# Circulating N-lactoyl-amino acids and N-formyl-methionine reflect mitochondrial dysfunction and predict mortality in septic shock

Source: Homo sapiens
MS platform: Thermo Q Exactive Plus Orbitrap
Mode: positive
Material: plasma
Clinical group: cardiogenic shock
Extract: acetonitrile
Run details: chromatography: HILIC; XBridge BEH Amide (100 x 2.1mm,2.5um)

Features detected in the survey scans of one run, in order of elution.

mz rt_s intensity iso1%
336.008 417 4.5e4 -
300.166 417 4.2e4 -
174.087 417 3.5e4 -
227.043 417 3.4e4 -
263.056 417 3.3e4 -
436.983 417 3.2e4 -
301.170 418 7.1e5 7
478.992 418 7.2e4 -
527.158 418 6.5e4 -
232.140 418 4.0e4 -
277.139 418 3.0e4 -
359.043 420 4.0e5 11
132.077 420 3.5e5 -
331.147 420 3.0e5 13
347.121 420 1.8e5 16
396.989 420 1.4e5 -
353.141 420 9.0e4 -
157.074 420 7.3e4 -
403.007 420 6.2e4 -
317.132 420 6.0e4 -
119.082 420 5.6e4 -
198.085 420 5.1e4 -
402.126 420 4.6e4 -
133.061 420 4.5e4 -
543.131 420 4.3e4 -
333.105 420 4.0e4 -
673.116 420 3.9e4 -
288.087 420 3.5e4 -
262.080 420 3.4e4 -
82.052 420 3.4e4 -
682.063 420 3.1e4 -
323.152 420 3.1e4 -
171.090 420 3.1e4 -
93.045 420 3.0e4 -
169.058 421 2.2e5 -
381.025 421 1.4e5 -
136.062 421 1.3e5 -
359.124 421 1.3e5 20
185.032 421 1.1e5 -
430.161 421 8.0e4 -
